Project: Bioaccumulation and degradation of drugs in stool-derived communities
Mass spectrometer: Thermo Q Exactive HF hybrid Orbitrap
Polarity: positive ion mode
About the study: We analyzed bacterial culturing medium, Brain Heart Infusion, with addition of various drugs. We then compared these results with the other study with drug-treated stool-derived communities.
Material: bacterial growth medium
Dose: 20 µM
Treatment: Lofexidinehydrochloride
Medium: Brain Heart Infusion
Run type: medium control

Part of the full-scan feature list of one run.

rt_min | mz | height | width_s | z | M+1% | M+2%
0.44 | 146.081 | 7.3e5 | 2 | - | - | -
0.44 | 169.061 | 7.2e5 | 1 | - | - | -
0.44 | 127.087 | 7.1e5 | 3 | - | - | -
0.44 | 358.176 | 6.4e5 | 3 | - | - | -
0.44 | 326.047 | 5.2e5 | 3 | - | - | -
0.44 | 130.065 | 4.7e5 | 2 | - | - | -
0.44 | 176.082 | 3.8e5 | 2 | - | - | -
0.44 | 335.160 | 3.6e5 | 2 | - | - | -
0.45 | 329.025 | 5.0e6 | 4 | 1 | 14 | -
0.45 | 91.022 | 2.6e6 | 2 | - | - | -
0.45 | 370.052 | 2.0e6 | 3 | - | - | -
0.45 | 151.087 | 1.6e6 | 8 | - | - | -
0.45 | 160.076 | 7.6e5 | 3 | - | - | -
0.45 | 311.196 | 7.2e5 | 2 | - | - | -
0.45 | 192.113 | 7.0e5 | 7 | - | - | -
0.45 | 306.121 | 6.4e5 | 2 | - | - | -
0.45 | 126.055 | 6.2e5 | 6 | - | - | -
0.45 | 384.064 | 4.6e5 | 3 | - | - | -
0.45 | 163.087 | 4.4e5 | 8 | - | - | -
0.45 | 157.134 | 4.1e5 | 4 | - | - | -
0.45 | 334.155 | 3.7e5 | 2 | - | - | -
0.45 | 174.076 | 3.7e5 | 6 | - | - | -
0.45 | 119.061 | 3.6e5 | 2 | - | - | -
0.45 | 108.081 | 1.7e6 | 2 | - | - | -
0.45 | 124.076 | 1.7e6 | 4 | - | - | -
0.45 | 133.076 | 1.6e6 | 2 | - | - | -
0.45 | 300.171 | 1.0e6 | 2 | - | - | -
0.45 | 188.093 | 9.1e5 | 4 | - | - | -
0.45 | 286.155 | 8.2e5 | 4 | - | - | -
0.45 | 107.053 | 7.4e5 | 6 | - | - | -
0.45 | 268.051 | 5.3e5 | 3 | - | - | -
0.45 | 318.887 | 4.4e5 | 3 | - | - | -
0.45 | 515.983 | 4.1e5 | 2 | - | - | -
0.46 | 220.145 | 3.0e6 | 7 | 1 | 10 | -
0.46 | 188.074 | 1.3e6 | 7 | - | - | -
0.46 | 61.040 | 1.1e6 | 7 | - | - | -
0.46 | 130.086 | 9.8e5 | 11 | - | - | -
0.46 | 140.107 | 7.7e5 | 2 | - | - | -
0.46 | 427.062 | 5.0e5 | 2 | - | - | -
0.46 | 64.016 | 4.1e5 | 6 | - | - | -
0.47 | 162.066 | 4.7e6 | 6 | - | - | -
0.47 | 122.097 | 4.2e6 | 4 | 1 | 8 | -
0.47 | 281.022 | 3.1e6 | 5 | 1 | 12 | 15
0.47 | 128.071 | 2.6e6 | 9 | 1 | 8 | -
0.47 | 385.926 | 2.2e6 | 4 | 1 | 15 | -
0.47 | 201.991 | 9.2e5 | 7 | - | - | -
0.47 | 172.956 | 6.2e5 | 4 | - | - | -
0.47 | 147.092 | 4.5e5 | 2 | - | - | -
0.47 | 239.995 | 2.7e6 | 5 | - | - | -
0.47 | 233.103 | 1.5e6 | 6 | - | - | -
0.47 | 198.124 | 6.9e5 | 6 | - | - | -
0.47 | 384.347 | 5.4e5 | 9 | - | - | -
0.47 | 379.963 | 3.8e5 | 4 | - | - | -
0.48 | 255.076 | 2.4e6 | 2 | - | - | -
0.48 | 201.123 | 1.1e6 | 4 | - | - | -
0.48 | 317.207 | 1.1e6 | 2 | - | - | -
0.49 | 315.192 | 9.8e5 | 3 | - | - | -
0.49 | 228.123 | 7.7e5 | 5 | - | - | -
0.49 | 230.175 | 7.4e5 | 2 | - | - | -
0.49 | 158.154 | 4.5e5 | 6 | - | - | -
0.49 | 354.239 | 1.1e6 | 3 | - | - | -
0.49 | 327.191 | 9.6e5 | 3 | - | - | -
0.50 | 114.055 | 3.4e6 | 1 | - | - | -
0.50 | 301.176 | 1.6e6 | 2 | - | - | -
0.50 | 216.159 | 7.5e5 | 2 | - | - | -
0.50 | 239.011 | 5.0e5 | 4 | - | - | -
0.50 | 342.932 | 4.2e5 | 2 | - | - | -
0.50 | 680.480 | 3.9e5 | 6 | - | - | -
0.51 | 197.001 | 4.6e6 | 2 | - | - | -
0.51 | 155.974 | 2.1e6 | 2 | - | - | -
0.51 | 326.080 | 2.1e6 | 6 | 1 | 15 | -
0.51 | 257.143 | 1.9e6 | 7 | - | - | -
0.51 | 194.154 | 1.7e6 | 14 | - | - | -
0.51 | 303.043 | 1.3e6 | 2 | - | - | -
0.51 | 340.223 | 1.2e6 | 2 | - | - | -
0.51 | 253.155 | 1.1e6 | 4 | - | - | -
0.51 | 199.001 | 1.0e6 | 2 | - | - | -
0.51 | 206.129 | 9.6e5 | 6 | - | - | -
0.51 | 297.053 | 8.7e5 | 4 | - | - | -
0.51 | 264.159 | 7.7e5 | 2 | - | - | -
0.51 | 407.946 | 6.7e5 | 3 | - | - | -
0.51 | 173.985 | 6.5e5 | 2 | - | - | -
0.51 | 126.092 | 6.4e5 | 8 | - | - | -
0.51 | 214.107 | 6.2e5 | 4 | - | - | -
0.51 | 215.139 | 4.9e5 | 7 | - | - | -
0.51 | 303.191 | 4.7e5 | 2 | - | - | -
0.51 | 442.984 | 4.6e5 | 3 | - | - | -
0.51 | 262.108 | 4.2e5 | 3 | - | - | -
0.51 | 305.186 | 3.6e5 | 4 | - | - | -
0.52 | 86.097 | 4.5e6 | 13 | 1 | 6 | -
0.52 | 185.129 | 1.7e6 | 4 | - | - | -
0.52 | 194.129 | 1.3e6 | 5 | - | - | -
0.52 | 215.085 | 1.2e6 | 7 | - | - | -
0.52 | 89.507 | 1.1e6 | 4 | - | - | -
0.52 | 70.066 | 4.6e5 | 6 | - | - | -
0.52 | 74.061 | 4.2e5 | 7 | - | - | -
0.52 | 214.144 | 4.1e5 | 3 | - | - | -
0.52 | 207.124 | 4.0e5 | 5 | - | - | -
0.52 | 82.066 | 3.6e5 | 4 | - | - | -
0.52 | 96.045 | 4.9e6 | 3 | 1 | 7 | -
0.52 | 60.045 | 4.3e6 | 6 | - | - | -
0.52 | 140.090 | 2.6e6 | 5 | - | - | -
0.52 | 144.102 | 2.1e6 | 5 | - | - | -
0.52 | 121.076 | 1.8e6 | 5 | - | - | -
0.52 | 111.021 | 1.7e6 | 4 | - | - | -
0.52 | 239.139 | 1.2e6 | 3 | - | - | -
0.52 | 110.522 | 8.3e5 | 5 | - | - | -
0.52 | 170.081 | 7.2e5 | 7 | - | - | -
0.52 | 287.160 | 6.0e5 | 4 | - | - | -
0.53 | 309.087 | 5.0e6 | 2 | 1 | 18 | -
0.53 | 257.186 | 3.6e6 | 3 | 1 | 15 | -
0.53 | 124.087 | 3.4e6 | 6 | - | - | -
0.53 | 116.071 | 2.2e6 | 13 | - | - | -
0.53 | 155.082 | 1.9e6 | 3 | - | - | -
0.53 | 271.202 | 1.8e6 | 4 | 1 | 17 | -
0.53 | 65.006 | 1.1e6 | 3 | - | - | -
0.53 | 326.208 | 7.0e5 | 3 | - | - | -
0.53 | 390.239 | 6.8e5 | 3 | - | - | -
0.53 | 109.023 | 6.7e5 | 4 | - | - | -
0.53 | 226.107 | 6.1e5 | 3 | - | - | -
0.53 | 94.037 | 4.8e5 | 2 | - | - | -
0.53 | 367.107 | 4.2e5 | 5 | - | - | -
0.53 | 88.022 | 3.6e5 | 2 | - | - | -
0.53 | 181.097 | 5.0e6 | 4 | 1 | 9 | -
0.53 | 356.255 | 3.2e6 | 3 | 1 | 23 | -
0.53 | 188.128 | 2.1e6 | 3 | - | - | -
0.53 | 285.144 | 2.0e6 | 2 | - | - | -
0.53 | 236.128 | 1.7e6 | 3 | 1 | 16 | -
0.53 | 231.117 | 1.6e6 | 7 | - | - | -
0.53 | 398.229 | 1.2e6 | 2 | - | - | -
0.53 | 98.060 | 1.1e6 | 5 | - | - | -
0.53 | 171.113 | 8.5e5 | 2 | - | - | -
0.53 | 291.170 | 8.4e5 | 3 | - | - | -
0.53 | 300.135 | 7.6e5 | 3 | - | - | -
0.53 | 343.223 | 6.9e5 | 2 | - | - | -
0.53 | 312.064 | 6.6e5 | 2 | - | - | -
0.53 | 310.049 | 6.5e5 | 1 | - | - | -
0.53 | 212.128 | 6.1e5 | 3 | - | - | -
0.53 | 265.155 | 5.3e5 | 3 | - | - | -
0.53 | 92.037 | 3.7e5 | 11 | - | - | -
0.53 | 141.102 | 3.6e5 | 4 | - | - | -
0.54 | 169.097 | 3.0e6 | 2 | - | - | -
0.54 | 112.076 | 1.6e6 | 4 | - | - | -
0.54 | 227.011 | 1.6e6 | 2 | - | - | -
0.54 | 230.139 | 1.6e6 | 4 | - | - | -
0.54 | 452.183 | 1.4e6 | 2 | - | - | -
0.54 | 275.139 | 1.3e6 | 4 | - | - | -
0.54 | 342.239 | 1.1e6 | 3 | - | - | -
0.54 | 243.171 | 1.1e6 | 3 | - | - | -
0.54 | 158.118 | 9.8e5 | 9 | - | - | -
0.54 | 299.160 | 7.9e5 | 2 | - | - | -
0.54 | 120.066 | 7.8e5 | 13 | - | - | -
0.54 | 116.082 | 7.3e5 | 2 | - | - | -
0.54 | 289.176 | 6.9e5 | 3 | - | - | -
0.54 | 279.170 | 6.8e5 | 2 | - | - | -
0.54 | 150.058 | 6.4e5 | 10 | - | - | -
0.54 | 185.074 | 6.4e5 | 3 | - | - | -
0.54 | 475.259 | 5.9e5 | 2 | - | - | -
0.54 | 273.145 | 5.9e5 | 3 | - | - | -
0.54 | 239.149 | 5.6e5 | 1 | - | - | -
0.54 | 324.192 | 5.5e5 | 3 | - | - | -
0.54 | 267.134 | 5.4e5 | 3 | - | - | -
0.54 | 192.962 | 5.1e5 | 2 | - | - | -
0.54 | 321.181 | 4.9e5 | 3 | - | - | -
0.54 | 222.113 | 4.7e5 | 3 | - | - | -
0.54 | 410.229 | 4.5e5 | 3 | - | - | -
0.54 | 289.158 | 4.4e5 | 3 | - | - | -
0.54 | 241.118 | 4.1e5 | 4 | - | - | -
0.54 | 335.197 | 3.9e5 | 4 | - | - | -
0.54 | 136.062 | 3.9e5 | 3 | - | - | -
0.55 | 361.048 | 4.7e6 | 1 | - | - | -
0.55 | 117.006 | 4.2e6 | 1 | - | - | -
0.55 | 384.213 | 4.1e6 | 3 | 1 | 19 | -
0.55 | 196.957 | 3.3e6 | 2 | - | - | -
0.55 | 217.977 | 3.1e6 | 2 | - | - | -
0.55 | 175.983 | 2.2e6 | 7 | - | - | -
0.55 | 301.212 | 1.8e6 | 1 | - | - | -
0.55 | 169.061 | 1.8e6 | 2 | - | - | -
0.55 | 152.034 | 1.7e6 | 2 | - | - | -
0.55 | 199.144 | 1.0e6 | 2 | - | - | -
0.55 | 241.027 | 9.8e5 | 1 | - | - | -
0.55 | 233.988 | 9.6e5 | 3 | - | - | -
0.55 | 275.160 | 9.3e5 | 2 | - | - | -
0.55 | 398.265 | 7.6e5 | 1 | - | - | -
0.55 | 258.145 | 6.8e5 | 4 | - | - | -
0.55 | 406.195 | 6.1e5 | 2 | - | - | -
0.55 | 104.071 | 6.0e5 | 13 | - | - | -
0.55 | 313.176 | 4.0e5 | 4 | - | - | -
0.55 | 185.092 | 3.8e5 | 6 | - | - | -
0.55 | 135.500 | 3.4e6 | 2 | - | - | -
0.55 | 319.187 | 2.2e6 | 4 | - | - | -
0.55 | 167.081 | 1.7e6 | 3 | - | - | -
0.55 | 134.956 | 1.6e6 | 3 | - | - | -
0.55 | 212.092 | 1.5e6 | 6 | - | - | -
0.55 | 300.202 | 6.5e5 | 1 | - | - | -
0.55 | 439.292 | 6.0e5 | 1 | - | - | -
0.55 | 379.187 | 5.0e5 | 1 | - | - | -
0.56 | 147.007 | 3.0e6 | 1 | - | - | -
0.56 | 324.876 | 1.8e6 | 4 | - | - | -
0.56 | 223.968 | 1.4e6 | 1 | - | - | -
